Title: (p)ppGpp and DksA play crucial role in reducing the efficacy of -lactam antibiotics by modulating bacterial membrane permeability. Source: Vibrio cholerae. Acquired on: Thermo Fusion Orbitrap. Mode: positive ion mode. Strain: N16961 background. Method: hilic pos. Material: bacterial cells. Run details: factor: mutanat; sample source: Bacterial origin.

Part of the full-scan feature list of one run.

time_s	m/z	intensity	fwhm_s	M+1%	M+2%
269	488.5506	1.4e4	46	-	-
269	542.5145	1.2e4	46	-	-
269	373.8893	9.7e3	21	-	-
269	243.9962	7.2e3	12	-	-
269	388.9505	6.2e3	9	-	-
269	218.1540	5.6e3	43	-	-
271	315.9307	1.4e4	21	-	-
271	226.0241	1.0e4	16	-	-
271	299.9567	9.6e3	23	-	-
271	224.0778	9.4e3	20	-	-
271	364.0655	9.1e3	20	-	-
271	674.3719	9.0e3	14	-	-
271	320.0089	8.4e3	18	-	-
271	602.4706	6.5e3	39	-	-
271	493.6037	5.7e3	46	-	-
271	638.4130	5.0e3	30	-	-
273	222.0972	3.4e4	20	-	-
273	208.0137	3.0e4	23	-	-
273	468.5819	2.7e4	50	-	-
273	409.9156	2.5e4	18	-	-
273	219.1339	1.9e4	18	-	-
273	103.0544	1.7e4	25	-	-
273	467.8742	1.6e4	14	-	-
273	82.0527	1.4e4	239	-	-
273	557.7808	1.3e4	14	-	-
273	546.5090	1.2e4	39	-	-
273	206.0668	1.2e4	340	-	-
273	485.8456	1.2e4	12	-	-
273	149.0598	1.1e4	20	-	-
273	631.7133	1.0e4	14	-	-
273	633.7106	8.6e3	14	-	-
273	389.8632	8.4e3	21	-	-
273	694.3744	8.3e3	32	-	-
273	692.3769	8.0e3	34	-	-
273	634.4182	7.9e3	44	-	-
273	617.7364	7.8e3	12	-	-
273	246.1448	7.3e3	9	-	-
273	413.2171	7.3e3	107	-	-
273	632.4212	7.0e3	16	-	-
273	722.5096	6.9e3	37	-	-
273	317.9281	6.7e3	21	-	-
273	604.4679	6.5e3	35	-	-
273	100.0758	5.8e3	73	-	-
273	167.0833	5.6e3	18	-	-
273	538.1624	5.1e3	16	-	-
275	204.0867	6.9e4	20	-	-
275	244.0792	5.0e4	18	-	-
275	333.9857	4.7e4	18	9	39
275	290.1710	4.2e4	11	-	-
275	180.1019	3.3e4	21	14	-
275	407.9183	3.2e4	18	-	-
275	483.8482	2.1e4	18	-	-
275	481.8509	1.7e4	18	-	-
275	544.5117	1.7e4	43	-	-
275	465.8770	1.6e4	14	-	-
275	328.1270	1.4e4	9	-	-
275	186.0761	1.3e4	18	-	-
275	118.0652	1.2e4	21	-	-
275	393.9417	1.1e4	18	-	-
275	247.2168	1.1e4	7	-	-
275	541.8068	1.0e4	14	-	-
275	468.0088	9.8e3	21	-	-
275	138.0550	9.5e3	18	-	-
275	559.7780	9.2e3	14	-	-
275	615.7394	9.0e3	16	-	-
275	555.7835	8.5e3	9	-	-
275	469.8715	8.0e3	12	-	-
275	411.9130	7.7e3	14	-	-
275	539.8095	7.6e3	14	-	-
275	123.0918	7.2e3	103	-	-
275	525.2808	6.6e3	59	-	-
275	543.8040	6.3e3	12	-	-
275	269.1608	6.1e3	23	-	-
275	175.0866	5.7e3	12	-	-
275	707.6429	5.0e3	11	-	-
275	705.6462	5.0e3	9	-	-
277	318.0118	2.8e4	20	-	-
277	297.0583	2.3e4	146	-	-
277	157.0761	1.6e4	16	-	-
277	485.3336	9.0e3	12	-	-
277	701.4098	6.7e3	50	-	-
277	218.0924	6.5e3	18	-	-
277	133.0990	5.8e3	21	-	-
277	102.0340	5.7e3	18	-	-
277	219.0764	5.5e3	18	-	-
278	136.1121	5.8e4	11	-	-
278	188.0706	4.9e4	23	13	-
278	243.0603	2.2e4	18	-	-
278	192.0397	1.0e4	23	-	-
278	189.1234	8.8e3	18	-	-
278	280.1625	7.8e3	73	-	-
278	323.0389	6.4e3	21	-	-
278	144.1383	6.2e3	23	-	-
278	146.0601	5.7e3	16	-	-
278	329.1725	5.2e3	32	-	-
280	159.0917	4.4e4	25	11	-
280	605.8060	1.1e4	11	-	-
280	690.5071	7.0e3	85	83	-
280	285.0831	6.7e3	7	-	-
280	513.9021	6.5e3	21	-	-
280	570.8717	6.3e3	20	-	-
280	178.1227	5.7e3	20	-	-
280	462.9605	5.0e3	16	-	-
282	433.9434	7.4e4	25	-	-
282	543.8527	2.9e4	25	-	-
282	382.0108	2.2e4	21	-	-
282	482.3353	2.0e4	7	-	-
282	460.9623	1.9e4	23	-	-
282	423.0065	1.9e4	23	-	-
282	453.9462	1.4e4	25	-	-
282	531.8732	1.0e4	25	-	-
282	158.0839	1.0e4	12	-	-
282	144.0656	9.4e3	18	-	-
282	553.3692	6.0e3	75	-	-
282	263.2493	5.9e3	34	-	-
282	230.1581	5.0e3	21	-	-
284	397.9849	5.5e4	23	18	13
284	435.9409	3.3e4	23	-	-
284	162.0761	3.1e4	9	-	-
284	362.0089	1.6e4	20	-	-
284	830.9389	1.4e4	18	-	-
284	963.1738	8.9e3	12	-	-
284	682.0799	8.8e3	16	-	-
284	419.9668	8.2e3	28	-	-
284	130.0652	8.1e3	14	-	-
284	374.2286	8.0e3	11	-	-
284	829.9451	6.9e3	12	-	-
284	168.0516	5.8e3	14	-	-
284	572.8687	5.5e3	7	-	-
285	304.2999	3.4e4	23	-	-
285	344.0369	3.4e4	20	-	-
285	739.0351	2.9e4	20	-	-
285	184.0466	2.2e4	18	-	-
285	360.2130	2.1e4	14	26	-
285	316.0889	1.7e4	18	-	-
285	286.1064	1.2e4	16	-	-
285	904.8718	8.8e3	18	-	-
285	332.3312	8.8e3	21	-	-
285	780.0306	8.2e3	14	-	-
285	343.1479	7.8e3	14	-	-
285	283.8176	6.6e3	9	-	-
285	337.0659	5.8e3	16	-	-
285	226.1802	5.4e3	46	-	-
285	332.0837	5.0e3	12	-	-
287	753.0117	5.5e4	20	29	84
287	288.0938	2.4e4	20	-	-
287	153.0408	2.0e4	20	-	-
287	738.5282	1.4e4	9	-	-
287	757.0061	1.4e4	18	-	-
287	313.0892	1.2e4	18	-	-
287	566.1827	1.2e4	11	-	-
287	382.0671	1.1e4	20	-	-
287	284.1597	7.9e3	12	-	-
287	274.2126	6.3e3	7	-	-
287	245.0882	5.6e3	11	-	-
287	583.1856	5.4e3	11	-	-
287	603.1311	5.3e3	11	-	-
289	300.0939	5.1e4	18	11	-
289	376.2596	3.5e4	11	-	-
289	434.3126	3.4e4	7	-	-
289	615.4039	3.2e4	21	43	-
289	183.0626	2.9e4	18	-	-
289	320.0393	2.8e4	21	-	-
289	414.2155	2.6e4	9	-	-
289	460.2694	2.4e4	7	-	-
289	812.9677	1.9e4	18	-	-
289	416.2149	1.8e4	23	-	-
289	810.9704	1.6e4	20	-	-
289	964.1686	1.3e4	12	-	-
289	286.0782	1.2e4	16	-	-
289	902.8747	1.2e4	18	-	-
289	946.1973	1.2e4	14	-	-
289	156.0517	1.2e4	20	-	-
289	454.2929	1.2e4	20	-	-
289	135.0302	1.1e4	16	-	-
289	314.0733	1.0e4	16	-	-
289	706.0983	9.9e3	16	-	-
289	839.2890	8.1e3	52	-	-
289	683.0744	7.2e3	12	-	-
289	270.0832	6.9e3	14	-	-
289	827.9472	6.6e3	12	-	-
289	741.0326	6.6e3	16	-	-
289	621.1415	6.0e3	11	-	-
289	721.0638	5.8e3	16	-	-
289	681.0587	5.7e3	14	-	-
289	284.3798	5.2e3	14	-	-
291	282.0834	5.0e4	20	13	-
291	627.1286	4.8e4	18	26	-
291	323.0521	4.4e4	20	-	-
291	283.0912	4.4e4	18	-	-
291	737.0379	3.3e4	18	23	-
291	198.0873	2.6e4	9	-	-
291	663.1052	2.2e4	16	26	41
291	962.1709	2.1e4	16	-	-
291	298.0782	1.8e4	16	-	-
291	888.2385	1.3e4	12	-	-
291	850.2824	1.2e4	11	-	-
291	565.1753	1.1e4	14	-	-
291	331.0998	9.6e3	18	-	-
291	509.8733	8.2e3	27	-	-
291	334.0995	7.8e3	12	-	-
291	321.0471	7.5e3	18	-	-
291	151.0489	7.0e3	14	-	-
291	329.0841	7.0e3	12	-	-
291	884.9026	6.1e3	18	-	-
291	358.0995	5.9e3	12	-	-
291	407.0326	5.9e3	16	-	-
291	330.3367	5.5e3	18	-	-
291	148.0605	5.3e3	21	-	-
293	244.1115	5.9e4	20	15	-
293	227.0429	3.1e4	7	-	-
293	153.0538	3.0e4	18	-	-
293	307.0843	2.5e4	20	-	-
293	272.0991	2.4e4	21	-	-
293	325.0564	2.2e4	20	-	-
293	828.9415	2.1e4	20	-	-
293	315.1048	2.1e4	18	-	-
293	324.0592	2.0e4	21	-	-
293	175.0900	1.8e4	7	-	-
293	338.0499	1.5e4	21	-	-
293	299.1100	1.5e4	18	-	-
293	396.9909	1.5e4	21	-	-
293	202.1438	8.2e3	23	-	-
293	304.0889	7.3e3	12	-	-
293	113.0459	5.5e3	20	-	-
293	328.0629	5.4e3	16	-	-
293	948.1957	5.1e3	11	-	-
294	380.0135	5.6e4	21	-	-
294	517.1433	2.9e4	9	-	-
294	417.9694	2.2e4	21	-	-
294	826.9443	2.1e4	18	-	-
294	471.9173	1.6e4	27	-	-
294	182.1176	1.1e4	30	-	-
294	455.9433	9.7e3	27	-	-
294	284.0411	9.0e3	11	-	-
294	363.1874	8.3e3	7	-	-
294	437.9387	7.2e3	20	-	-
294	359.9835	7.1e3	126	-	-
294	346.2225	7.0e3	9	-	-
294	167.1067	6.7e3	11	-	-
294	581.1010	6.5e3	21	-	-
294	688.4913	6.4e3	59	-	-
294	664.4575	6.1e3	30	-	-
294	960.8329	6.1e3	16	-	-
296	479.1872	3.9e4	9	-	-
296	545.8499	3.3e4	25	-	-
296	243.1830	3.1e4	9	-	-
296	529.8759	2.7e4	25	-	-
296	527.8787	2.6e4	25	-	-
296	469.9201	1.8e4	30	-	-
296	547.8472	1.7e4	23	-	-
296	619.7825	1.7e4	28	-	-
296	507.8761	1.2e4	28	-	-
296	434.9470	1.1e4	20	-	-
296	617.7853	1.0e4	25	-	-
296	192.1747	7.9e3	71	-	-
296	431.9553	7.6e3	14	-	-
296	691.7183	6.7e3	9	-	-
296	473.9151	6.6e3	20	-	-
296	260.2221	5.1e3	9	-	-
298	274.2741	4.2e4	12	-	-
298	203.1390	2.3e4	9	-	-
298	603.8086	1.8e4	12	-	-
298	333.9857	1.7e4	11	-	-
298	302.3055	1.5e4	20	-	-
298	621.7798	1.3e4	12	-	-
298	677.7412	1.3e4	12	-	-
298	695.7124	1.2e4	9	-	-
298	693.7151	1.2e4	20	-	-
298	601.8114	9.7e3	11	-	-
298	409.9159	9.7e3	7	-	-
298	679.7383	9.4e3	12	-	-
298	480.3086	7.5e3	27	-	-
298	340.2596	7.4e3	30	-	-
298	246.1449	6.9e3	14	-	-
298	675.7439	6.2e3	7	-	-
298	753.6710	5.4e3	9	-	-
300	340.7460	4.8e4	5	-	-
300	314.2075	1.4e4	5	-	-
300	146.1176	1.4e4	16	-	-
300	335.9831	8.4e3	9	-	-
300	483.8481	7.0e3	7	-	-
300	144.1384	5.2e3	13	-	-
301	166.1227	5.3e4	7	-	-
301	205.1183	1.2e4	13	-	-
301	407.9182	1.0e4	12	-	-
301	817.7143	8.6e3	13	-	-
301	141.0659	6.8e3	7	-	-
301	481.8509	6.4e3	7	-	-
301	122.0965	5.8e3	9	-	-
301	286.1762	5.7e3	9	-	-
301	104.0707	5.2e3	16	-	-
303	174.1489	2.4e4	7	-	-
303	100.1122	1.9e4	9	-	-
303	408.6261	1.6e4	13	-	-
303	794.7872	9.6e3	7	-	-
303	796.7846	9.5e3	13	-	-
303	213.8472	9.4e3	61	-	-
303	298.7257	9.1e3	50	-	-
303	798.7818	7.6e3	25	-	-
303	775.8555	7.1e3	25	-	-
303	838.6436	7.0e3	25	-	-
303	611.1846	6.7e3	66	-	-
303	116.0165	6.6e3	144	-	-
303	187.1264	6.1e3	146	-	-
303	861.5701	6.0e3	7	-	-
303	836.6465	5.4e3	9	-	-
305	115.0867	4.1e4	9	-	-
305	167.1179	2.7e4	7	-	-
305	238.1726	1.2e4	7	-	-
305	151.0965	5.9e3	147	-	-
305	296.8732	5.4e3	11	-	-
307	144.1020	3.4e4	13	-	-
307	222.9406	1.9e4	7	-	-
307	134.1176	1.3e4	9	-	-
307	225.1962	1.2e4	61	-	-
307	300.1919	1.0e4	13	-	-
307	334.8291	9.6e3	9	-	-
307	166.1074	8.0e3	11	-	-
307	124.0870	5.7e3	36	-	-
309	156.0422	7.0e4	13	-	-
309	470.8347	4.6e4	9	-	-
309	472.8321	3.6e4	9	-	-
309	472.3495	2.6e4	9	-	-
309	226.1914	2.2e4	9	-	-
309	260.1606	2.2e4	13	-	-
309	98.9843	2.2e4	7	-	-
309	159.1128	1.9e4	11	-	-
309	474.8296	1.4e4	7	-	-
309	696.6269	1.2e4	7	-	-
309	678.6558	1.2e4	9	-	-
309	694.6299	1.2e4	9	-	-
309	141.1023	1.0e4	7	-	-
309	364.9543	7.9e3	7	-	-
309	514.8167	7.6e3	7	-	-
309	427.3784	7.1e3	73	-	-
309	682.6504	6.4e3	7	-	-
309	768.5622	5.9e3	7	-	-
310	148.0427	6.0e4	14	-	-
310	269.0397	5.5e4	9	-	-
310	569.0203	4.5e4	7	-	-
310	380.9282	4.4e4	9	-	-
310	398.8997	4.3e4	9	-	-
310	454.8608	3.4e4	9	-	-
310	606.9761	3.2e4	7	-	-
310	456.8580	2.8e4	9	-	-
310	546.7647	2.5e4	9	-	-
310	173.0210	2.5e4	7	-	-
310	544.7673	2.2e4	11	-	-
310	530.7906	2.2e4	11	-	-
310	382.9255	2.2e4	7	-	-
310	604.7234	2.0e4	9	-	-
310	528.7934	1.9e4	9	-	-
310	235.2016	1.8e4	9	-	-
310	606.7205	1.7e4	7	-	-
310	396.1089	1.6e4	7	-	-
310	620.6972	1.6e4	11	-	-
310	622.6943	1.5e4	9	-	-
310	548.7619	1.4e4	9	-	-
310	423.9213	1.4e4	7	-	-
310	532.7881	1.4e4	7	-	-
310	680.6531	1.1e4	7	-	-
310	482.4044	1.1e4	9	-	-
310	618.7002	1.0e4	7	-	-
310	142.1227	8.1e3	7	-	-
310	458.8556	7.7e3	7	-	-
310	512.8194	7.7e3	7	-	-
310	215.0315	7.4e3	7	-	-
310	400.8977	7.1e3	7	-	-
310	140.0683	6.9e3	7	-	-
310	752.5880	6.3e3	7	-	-
310	235.1904	6.2e3	32	-	-
310	115.0503	5.3e3	34	-	-
310	191.1040	5.2e3	18	-	-
312	186.1601	5.4e4	7	-	-
312	104.0530	2.7e4	14	-	-
312	233.1496	2.4e4	7	-	-
312	172.1696	1.4e4	7	-	-
312	120.0478	1.0e4	14	-	-
312	230.2478	8.6e3	7	-	-
312	280.1625	7.3e3	62	-	-
314	102.0373	5.6e4	14	-	-
314	252.1838	1.9e4	7	-	-
314	225.9701	1.4e4	13	-	-
314	299.9027	1.1e4	16	-	-
314	283.9287	7.0e3	9	-	-
314	219.1340	6.6e3	13	-	-
314	134.0635	5.8e3	43	-	-
316	558.4885	1.2e4	50	-	-
316	347.7357	9.3e3	55	-	-
316	445.1202	7.7e3	151	-	-
316	266.7532	7.6e3	30	-	-
316	162.1125	6.7e3	9	-	-
316	435.6451	5.3e3	34	-	-
318	336.6907	5.7e4	57	-	-
318	410.6233	3.5e4	39	-	-
318	412.6206	3.0e4	39	-	-
318	186.8283	2.7e4	62	-	-
318	396.6466	2.6e4	43	-	-
318	488.5506	1.7e4	41	-	-
